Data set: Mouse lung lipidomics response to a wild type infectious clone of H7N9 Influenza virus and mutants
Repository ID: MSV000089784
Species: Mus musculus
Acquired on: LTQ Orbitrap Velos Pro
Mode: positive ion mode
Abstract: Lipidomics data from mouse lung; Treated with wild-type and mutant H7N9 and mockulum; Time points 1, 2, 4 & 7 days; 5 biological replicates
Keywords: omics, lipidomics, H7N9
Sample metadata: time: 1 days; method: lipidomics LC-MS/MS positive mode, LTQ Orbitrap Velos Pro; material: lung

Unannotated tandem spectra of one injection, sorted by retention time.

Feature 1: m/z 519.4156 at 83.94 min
501.5228 Th / 999
459.2784 Th / 297
461.3994 Th / 292
502.4738 Th / 269
445.3696 Th / 132
255.1274 Th / 132
483.3628 Th / 119
387.2348 Th / 114
327.1551 Th / 110
503.3100 Th / 109
420.4447 Th / 91
475.4688 Th / 88
462.4571 Th / 85
484.3720 Th / 74
473.5243 Th / 66
431.4062 Th / 65
253.1750 Th / 65
365.3342 Th / 59

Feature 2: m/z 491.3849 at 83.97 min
473.3333 Th / 999
491.3910 Th / 500
431.3442 Th / 225
455.3181 Th / 154
403.2300 Th / 154
474.3378 Th / 142
435.0855 Th / 125
433.3786 Th / 95
392.2646 Th / 94
482.9957 Th / 88
417.3346 Th / 74
328.9300 Th / 69
333.1232 Th / 69
450.0710 Th / 59
445.3448 Th / 46
293.1338 Th / 45
387.2814 Th / 45
447.4061 Th / 44

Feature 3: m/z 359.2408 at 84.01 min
341.2314 Th / 999
299.2409 Th / 354
342.1209 Th / 266
317.1349 Th / 208
271.0851 Th / 198
255.0380 Th / 170
313.3166 Th / 157
197.1480 Th / 156
301.2110 Th / 143
314.2240 Th / 131
285.3241 Th / 116
123.0478 Th / 106
113.1145 Th / 92
137.0451 Th / 87
213.1105 Th / 80
267.2554 Th / 69
324.3096 Th / 68
296.3232 Th / 66

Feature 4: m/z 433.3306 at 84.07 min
98.9843 Th / 999
149.0233 Th / 446
210.9501 Th / 150
208.9531 Th / 116

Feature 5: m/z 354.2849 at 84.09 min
103.0388 Th / 999
175.0544 Th / 681
337.1927 Th / 305
336.3480 Th / 72

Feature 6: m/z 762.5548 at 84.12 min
100.1123 Th / 999
184.0733 Th / 989
551.3284 Th / 155
607.3914 Th / 107
495.2659 Th / 80
185.0768 Th / 44

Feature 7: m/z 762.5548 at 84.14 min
663.4460 Th / 999
183.9156 Th / 164
607.3726 Th / 76
744.5992 Th / 70
745.6259 Th / 49

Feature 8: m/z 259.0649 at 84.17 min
241.1754 Th / 999
217.0239 Th / 999
199.0143 Th / 572
242.0893 Th / 553
156.9043 Th / 221
185.0683 Th / 190
231.1555 Th / 182
225.1718 Th / 140
163.0345 Th / 132
189.2360 Th / 132
175.1370 Th / 120
218.0069 Th / 111
227.1174 Th / 83
203.1560 Th / 80
213.1067 Th / 79
216.0141 Th / 77
115.0264 Th / 77
146.9825 Th / 76

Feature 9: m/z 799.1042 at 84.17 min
184.0732 Th / 999
429.0660 Th / 483
739.5560 Th / 139
100.1120 Th / 118
593.5885 Th / 103
146.9819 Th / 98
185.0765 Th / 91
314.9263 Th / 88
253.1425 Th / 79
181.0830 Th / 78
237.1102 Th / 76
781.7427 Th / 75
177.0860 Th / 65
626.2209 Th / 64
576.6088 Th / 63
353.9609 Th / 61
109.0435 Th / 59
187.1418 Th / 59

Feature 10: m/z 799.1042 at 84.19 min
739.6183 Th / 999
781.7242 Th / 704
780.8182 Th / 588
740.6671 Th / 324
184.0144 Th / 204
657.6711 Th / 200
711.7577 Th / 188
755.6061 Th / 144
741.6115 Th / 144
429.0817 Th / 143
553.4988 Th / 128
738.7085 Th / 119
617.1433 Th / 117
756.5771 Th / 108
763.6495 Th / 107
765.6453 Th / 95
710.7268 Th / 92
411.1711 Th / 90

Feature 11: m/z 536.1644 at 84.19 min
299.0620 Th / 999
281.0513 Th / 843
149.0449 Th / 598
415.0369 Th / 390
344.9763 Th / 264
359.0285 Th / 161
167.0554 Th / 126
221.0845 Th / 125
341.0183 Th / 110
223.0639 Th / 106
326.9659 Th / 84
147.0657 Th / 60
100.1122 Th / 59
239.0946 Th / 55
417.8575 Th / 52
225.0426 Th / 46
476.8706 Th / 43

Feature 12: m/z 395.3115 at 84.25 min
377.3249 Th / 999
335.1933 Th / 242
359.2899 Th / 210
151.1501 Th / 147
378.2653 Th / 130
337.2413 Th / 113
123.0529 Th / 101
165.1838 Th / 91
233.2482 Th / 90
193.1823 Th / 88
307.2867 Th / 82
95.0582 Th / 74
179.2128 Th / 73
349.3812 Th / 69
109.1026 Th / 69
321.2288 Th / 67
137.1201 Th / 66
281.2084 Th / 58

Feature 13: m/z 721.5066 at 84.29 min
184.0733 Th / 999
185.0768 Th / 158
100.1121 Th / 62
181.0837 Th / 60
255.1193 Th / 56
281.2928 Th / 50
705.6492 Th / 47
99.9098 Th / 47
223.1468 Th / 46
334.2580 Th / 44
277.1721 Th / 41
339.1534 Th / 41
362.9446 Th / 40

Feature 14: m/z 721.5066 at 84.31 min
703.6345 Th / 999
661.4344 Th / 677
184.0699 Th / 309
591.4150 Th / 185
647.4183 Th / 179
704.5664 Th / 173
702.8629 Th / 173
604.6381 Th / 143
485.2971 Th / 135
589.4346 Th / 126
573.4362 Th / 123
677.2334 Th / 108
441.3464 Th / 107
531.5105 Th / 106
645.4873 Th / 100
689.4828 Th / 97
665.5328 Th / 93
561.3615 Th / 93

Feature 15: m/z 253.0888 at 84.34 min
168.9840 Th / 999
108.9266 Th / 657
132.9629 Th / 194
211.0308 Th / 173
126.9372 Th / 117
116.9681 Th / 89
195.0355 Th / 67
100.1123 Th / 64
109.1013 Th / 45
150.9736 Th / 44
195.0998 Th / 43

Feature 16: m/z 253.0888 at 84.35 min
211.0157 Th / 999
235.1960 Th / 681
195.0492 Th / 208
193.1311 Th / 156
59.0808 Th / 117
217.2336 Th / 101
207.2400 Th / 83
169.0194 Th / 78
197.2439 Th / 62

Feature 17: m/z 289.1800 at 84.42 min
271.2898 Th / 999
106.0965 Th / 536
229.0182 Th / 461
272.2347 Th / 236
205.1946 Th / 198
253.2465 Th / 185
247.0867 Th / 185
227.1982 Th / 167
229.9916 Th / 166
228.1839 Th / 157
89.0902 Th / 148
243.2083 Th / 146
231.1837 Th / 143
203.1457 Th / 107
261.1943 Th / 96
159.0864 Th / 79
233.1508 Th / 78
167.1126 Th / 72

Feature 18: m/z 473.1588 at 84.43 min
195.0361 Th / 999
237.0830 Th / 367
116.9682 Th / 178
417.2190 Th / 143
361.1574 Th / 88
103.0755 Th / 87
267.1196 Th / 77
296.9436 Th / 54
325.1589 Th / 42
123.0417 Th / 40

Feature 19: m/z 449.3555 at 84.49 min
290.1254 Th / 999
291.1136 Th / 914
141.0724 Th / 769
431.3414 Th / 757
142.0752 Th / 565
289.0154 Th / 355
309.1340 Th / 312
85.1060 Th / 246
389.2727 Th / 241
99.0667 Th / 231
308.1633 Th / 230
143.0995 Th / 166
433.1786 Th / 122
391.3190 Th / 103
307.1756 Th / 102
413.3841 Th / 100
432.2466 Th / 98
361.3295 Th / 61

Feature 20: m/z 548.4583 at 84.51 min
530.4556 Th / 999
531.4329 Th / 527
488.4228 Th / 281
449.4467 Th / 279
490.3167 Th / 250
306.1192 Th / 159
475.4257 Th / 148
489.4957 Th / 142
513.2814 Th / 135
512.4698 Th / 123
460.3822 Th / 110
472.7775 Th / 103
305.1985 Th / 99
505.3713 Th / 97
418.3925 Th / 94
486.4256 Th / 92
461.3484 Th / 83
491.1320 Th / 77

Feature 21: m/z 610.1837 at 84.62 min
355.0698 Th / 999
285.0095 Th / 318
221.0840 Th / 313
299.0617 Th / 183
149.0448 Th / 173
281.0511 Th / 156
239.0949 Th / 122
400.9846 Th / 118
283.2630 Th / 92
415.0369 Th / 87
418.9958 Th / 62
266.9987 Th / 58
344.9761 Th / 49

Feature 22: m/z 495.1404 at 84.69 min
259.0650 Th / 999
439.2034 Th / 211
383.1404 Th / 60

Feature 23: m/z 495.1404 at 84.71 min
259.0303 Th / 999
439.2118 Th / 265
477.3548 Th / 83
435.2723 Th / 59

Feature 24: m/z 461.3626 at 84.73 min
149.0233 Th / 999
255.1194 Th / 96
100.1125 Th / 76
387.1704 Th / 71
269.1375 Th / 53
329.1558 Th / 50
181.0833 Th / 41

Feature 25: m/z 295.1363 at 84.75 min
237.0178 Th / 999
277.1431 Th / 753
259.1332 Th / 130
235.1292 Th / 120
221.0944 Th / 72
123.0662 Th / 69
149.0509 Th / 68
249.1568 Th / 51
207.0986 Th / 50
253.1141 Th / 49
179.1304 Th / 48
267.1789 Th / 44
159.0850 Th / 42
151.1318 Th / 40

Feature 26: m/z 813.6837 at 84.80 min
184.0156 Th / 999
795.6769 Th / 350
628.5492 Th / 130
755.7040 Th / 65
754.6838 Th / 49
673.6726 Th / 44
796.7181 Th / 42

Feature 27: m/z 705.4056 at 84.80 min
259.0648 Th / 999
184.0732 Th / 480
469.3285 Th / 217
579.3600 Th / 112
123.0425 Th / 91
453.2221 Th / 80
181.0834 Th / 78
195.0994 Th / 64
185.0768 Th / 61
137.9001 Th / 59
239.1247 Th / 53
327.0769 Th / 48
255.1179 Th / 46
267.7991 Th / 45
615.5523 Th / 44
100.1131 Th / 43
471.5112 Th / 43
557.9548 Th / 42

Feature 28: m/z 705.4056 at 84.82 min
469.3369 Th / 999
259.0231 Th / 543
687.6776 Th / 173
579.4664 Th / 98
645.4588 Th / 71
686.7099 Th / 59
631.3875 Th / 53
575.4789 Th / 51
184.0681 Th / 49

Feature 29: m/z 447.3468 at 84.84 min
289.0442 Th / 999
141.0529 Th / 645
307.2013 Th / 269
99.0719 Th / 152

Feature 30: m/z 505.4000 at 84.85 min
487.4118 Th / 999
447.0626 Th / 356
445.2037 Th / 348
497.0081 Th / 295
488.3819 Th / 202
469.4466 Th / 126
462.3377 Th / 104
123.0844 Th / 102
470.3715 Th / 95
405.2464 Th / 93
449.3951 Th / 88
283.1035 Th / 88
417.2066 Th / 87
281.1109 Th / 85
311.1552 Th / 85
448.1572 Th / 72
461.4449 Th / 65
460.2439 Th / 63

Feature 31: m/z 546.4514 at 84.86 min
447.3196 Th / 999
529.3782 Th / 224
528.5723 Th / 190

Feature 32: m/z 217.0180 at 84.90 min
199.1121 Th / 999
157.0448 Th / 819
176.0716 Th / 487
173.1460 Th / 413
155.0973 Th / 285
158.0437 Th / 165
175.1621 Th / 137
200.0991 Th / 130
129.0952 Th / 107
159.1108 Th / 91
147.0622 Th / 76
109.1147 Th / 70
133.1012 Th / 57
174.1440 Th / 56
123.0863 Th / 48
111.1237 Th / 44
143.0798 Th / 42

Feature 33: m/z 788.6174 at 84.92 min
184.0141 Th / 999
770.7471 Th / 325
603.6167 Th / 142
771.6208 Th / 108
728.7073 Th / 98
729.6616 Th / 75
647.6633 Th / 72
185.0134 Th / 52
730.5660 Th / 48
752.7843 Th / 46
700.6544 Th / 42
769.9429 Th / 41

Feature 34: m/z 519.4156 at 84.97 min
501.4275 Th / 999
459.3240 Th / 255
461.3386 Th / 218
445.2983 Th / 214
502.3036 Th / 186
313.1697 Th / 125
500.7365 Th / 125
483.2976 Th / 120
255.2119 Th / 115
431.4059 Th / 104
387.2004 Th / 98
503.2003 Th / 88
253.1466 Th / 82
473.4221 Th / 79
403.2350 Th / 75
251.1222 Th / 70
460.2874 Th / 70
419.4043 Th / 68

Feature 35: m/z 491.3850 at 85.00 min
473.3585 Th / 999
431.2674 Th / 373
403.2304 Th / 198
435.1288 Th / 184
449.8299 Th / 151
433.3772 Th / 141
455.2195 Th / 115
482.8366 Th / 105
417.4193 Th / 103
474.3690 Th / 94
429.2937 Th / 85
333.2374 Th / 84
392.4043 Th / 70
255.2184 Th / 62
377.2961 Th / 60
447.3464 Th / 60
445.3321 Th / 55
329.1429 Th / 55

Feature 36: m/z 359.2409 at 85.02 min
341.2677 Th / 999
342.2119 Th / 472
299.1036 Th / 345
317.2091 Th / 223
301.1023 Th / 161
237.1206 Th / 153
137.1135 Th / 135
285.2147 Th / 131
255.1395 Th / 131
100.1247 Th / 114
271.1395 Th / 108
123.0411 Th / 97
300.0868 Th / 95
313.2029 Th / 93
297.2189 Th / 93
323.2839 Th / 93
314.3480 Th / 92
281.2286 Th / 85

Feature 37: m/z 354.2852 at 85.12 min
103.0412 Th / 999
175.0613 Th / 706
337.2226 Th / 282
336.4056 Th / 64

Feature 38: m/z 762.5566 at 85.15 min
100.1122 Th / 999
184.0732 Th / 926
551.3277 Th / 144
607.3912 Th / 112
495.2664 Th / 71
185.0769 Th / 43

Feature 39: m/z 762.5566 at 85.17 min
663.4448 Th / 999
183.9639 Th / 173
607.4773 Th / 95
744.7103 Th / 91
745.6902 Th / 48
577.5247 Th / 42

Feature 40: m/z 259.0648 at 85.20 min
241.1316 Th / 999
217.0323 Th / 612
199.1229 Th / 261
157.0024 Th / 233
242.1431 Th / 160
213.1665 Th / 101
175.2110 Th / 96
161.1892 Th / 96
201.1565 Th / 92
185.1603 Th / 91
223.1627 Th / 89
231.1337 Th / 89
183.0958 Th / 64
216.1680 Th / 57
173.1458 Th / 44
123.0813 Th / 43
151.0181 Th / 41

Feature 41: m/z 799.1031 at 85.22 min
739.6235 Th / 999
781.7167 Th / 904
780.7627 Th / 495
740.6283 Th / 330
738.8894 Th / 253
725.5991 Th / 228
657.6276 Th / 217
741.5004 Th / 193
605.1741 Th / 190
782.6376 Th / 180
184.1005 Th / 173
755.8383 Th / 145
429.1462 Th / 132
711.9021 Th / 123
525.5140 Th / 120
755.1796 Th / 115
524.6293 Th / 108
710.7792 Th / 103

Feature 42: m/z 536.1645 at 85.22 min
299.0621 Th / 999
281.0514 Th / 842
149.0450 Th / 624
415.0371 Th / 376
344.9766 Th / 260
359.0288 Th / 152
221.0843 Th / 134
341.0182 Th / 124
167.0555 Th / 119
223.0635 Th / 104
326.9662 Th / 80
239.0949 Th / 60
225.0432 Th / 52
147.0657 Th / 52
100.1124 Th / 49
417.8574 Th / 48
476.8715 Th / 42

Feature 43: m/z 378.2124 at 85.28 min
360.2138 Th / 999
361.1547 Th / 686
359.4091 Th / 258
319.1189 Th / 231
336.2016 Th / 203
248.0312 Th / 190
99.0358 Th / 183
100.1064 Th / 183
343.3275 Th / 174
318.2953 Th / 174
321.0372 Th / 148
320.0893 Th / 141
315.1794 Th / 137
113.0311 Th / 115
279.0932 Th / 95
115.1031 Th / 93
231.1304 Th / 86
159.1333 Th / 85

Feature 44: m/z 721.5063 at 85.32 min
184.0732 Th / 999
185.0770 Th / 133
100.1124 Th / 82
384.1134 Th / 55
123.0420 Th / 55
137.0565 Th / 52
120.8614 Th / 50
638.0876 Th / 48
125.8336 Th / 46
325.3913 Th / 45
247.8791 Th / 44
167.8671 Th / 44
215.8092 Th / 43
355.0779 Th / 43
379.4079 Th / 42
161.0760 Th / 42
162.0446 Th / 40

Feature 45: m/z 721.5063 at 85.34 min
703.5055 Th / 999
661.5361 Th / 540
184.0618 Th / 265
647.3779 Th / 224
663.5675 Th / 212
704.6136 Th / 200
533.3903 Th / 159
633.4568 Th / 154
475.4563 Th / 135
517.2537 Th / 134
591.3821 Th / 130
605.4301 Th / 126
461.2974 Th / 111
623.6390 Th / 108
313.1735 Th / 100
685.4541 Th / 98
491.3676 Th / 94
484.9270 Th / 94

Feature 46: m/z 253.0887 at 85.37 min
168.9841 Th / 999
108.9266 Th / 673
132.9629 Th / 195
211.0308 Th / 181
126.9371 Th / 138
116.9681 Th / 82
195.0363 Th / 76
100.1122 Th / 67
179.0678 Th / 48
150.9735 Th / 48
109.1014 Th / 43

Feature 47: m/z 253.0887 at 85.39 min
210.9796 Th / 999
235.1700 Th / 531
192.9828 Th / 160
195.0836 Th / 143
217.1692 Th / 97
168.9459 Th / 61
207.1922 Th / 60

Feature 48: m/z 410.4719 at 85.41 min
217.0005 Th / 999
392.2574 Th / 656
393.2336 Th / 427
350.3797 Th / 210
374.3944 Th / 118
375.2833 Th / 106
369.1852 Th / 87
351.2269 Th / 84
353.2029 Th / 81
223.0435 Th / 77
394.1177 Th / 68
336.2962 Th / 66
367.1247 Th / 58
325.2945 Th / 56
311.1677 Th / 56
352.1849 Th / 55
365.2328 Th / 51
280.2057 Th / 46

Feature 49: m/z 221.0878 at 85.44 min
221.0879 Th / 999
118.9838 Th / 779
161.0307 Th / 496
179.0414 Th / 170
104.9682 Th / 89
116.9682 Th / 62
132.9994 Th / 44
102.9526 Th / 36

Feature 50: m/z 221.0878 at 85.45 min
203.0965 Th / 999
160.9919 Th / 443
163.0793 Th / 241
179.1274 Th / 240
165.0886 Th / 188
204.0195 Th / 114
193.1875 Th / 97
125.1045 Th / 91
137.1063 Th / 76
151.1045 Th / 64
123.1648 Th / 61
177.0985 Th / 60
161.8897 Th / 54
149.9368 Th / 54
146.9911 Th / 52
133.1132 Th / 42

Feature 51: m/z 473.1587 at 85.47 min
195.0360 Th / 999
237.0829 Th / 352
116.9680 Th / 178
417.2191 Th / 169
103.0755 Th / 114
296.9419 Th / 89
255.1208 Th / 80
361.1577 Th / 75
267.1212 Th / 70
209.0790 Th / 67
325.1616 Th / 60
123.0419 Th / 57
341.1570 Th / 55
181.0833 Th / 47

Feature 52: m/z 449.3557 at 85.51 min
449.3598 Th / 999
149.0238 Th / 128
123.1172 Th / 124
150.0272 Th / 115
109.1014 Th / 87
100.1121 Th / 69
95.0860 Th / 58
137.1323 Th / 52
151.0284 Th / 47
294.9674 Th / 41
431.3168 Th / 41
431.3634 Th / 41
361.2768 Th / 40
431.3896 Th / 40

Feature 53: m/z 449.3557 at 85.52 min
290.1169 Th / 999
291.1160 Th / 935
141.0381 Th / 926
431.3442 Th / 763
142.0615 Th / 590
309.1403 Th / 395
289.0649 Th / 378
389.3258 Th / 321
85.0928 Th / 257
308.1306 Th / 210
99.0279 Th / 145
143.1390 Th / 115
432.4166 Th / 95
391.4100 Th / 94
307.2840 Th / 92
361.2755 Th / 91
433.2161 Th / 84
149.0196 Th / 80

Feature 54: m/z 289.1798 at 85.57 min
174.9145 Th / 999
172.9715 Th / 972
106.0864 Th / 558
116.9092 Th / 255
228.2038 Th / 206
107.0898 Th / 190
144.9402 Th / 163
229.0343 Th / 139
177.0664 Th / 62
271.2026 Th / 59
162.9738 Th / 59
104.9918 Th / 56
227.2002 Th / 56
190.9810 Th / 56
179.0732 Th / 49
271.1672 Th / 48
109.0645 Th / 44
224.9662 Th / 43

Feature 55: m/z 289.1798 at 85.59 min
271.1231 Th / 999
228.9845 Th / 463
106.1406 Th / 396
272.1591 Th / 238
230.0294 Th / 227
247.1833 Th / 165
107.0702 Th / 137
228.1894 Th / 137
243.1663 Th / 91
163.0985 Th / 79
191.1788 Th / 70
207.0697 Th / 47
205.0984 Th / 46
201.0556 Th / 41
88.0734 Th / 40

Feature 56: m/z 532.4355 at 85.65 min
515.3310 Th / 999
514.3522 Th / 435
433.3460 Th / 280
474.2528 Th / 141
497.2993 Th / 107
473.3902 Th / 91
472.4483 Th / 83
402.3171 Th / 80
445.4241 Th / 64
496.4059 Th / 59
444.3513 Th / 52
448.3064 Th / 50
321.3008 Th / 48
372.1773 Th / 47
490.4789 Th / 47
384.2448 Th / 47
400.3510 Th / 46
516.0177 Th / 45

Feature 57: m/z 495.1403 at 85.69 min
258.9942 Th / 999
439.1647 Th / 281
477.3467 Th / 89
435.2867 Th / 46
476.4168 Th / 40

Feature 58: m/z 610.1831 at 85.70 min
285.0097 Th / 999
355.0699 Th / 958
221.0843 Th / 587
149.0449 Th / 453
299.0619 Th / 429
281.0512 Th / 364
400.9845 Th / 298
239.0949 Th / 289
283.2634 Th / 280
266.9990 Th / 193
418.9954 Th / 159
344.9765 Th / 140
167.0557 Th / 101
225.0426 Th / 83
415.0365 Th / 71
100.1122 Th / 60
326.9657 Th / 52
268.9792 Th / 49

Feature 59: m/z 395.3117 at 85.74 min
377.2508 Th / 999
335.2516 Th / 258
359.2725 Th / 193
307.1465 Th / 140
337.1811 Th / 122
378.2060 Th / 120
109.0262 Th / 105
123.0195 Th / 103
349.2588 Th / 91
235.1886 Th / 90
165.1687 Th / 84
233.1715 Th / 83
137.0732 Th / 75
151.1137 Th / 74
125.0853 Th / 68
193.1578 Th / 67
333.3155 Th / 65
209.0735 Th / 63

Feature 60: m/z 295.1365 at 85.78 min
237.0969 Th / 999
277.2089 Th / 944
235.1378 Th / 152
259.1855 Th / 124
123.0781 Th / 109
149.1597 Th / 107
249.2094 Th / 84
278.2141 Th / 82
238.0471 Th / 66
253.2314 Th / 57
151.1469 Th / 55
267.1713 Th / 48
207.0286 Th / 46
137.0399 Th / 46
221.2059 Th / 42
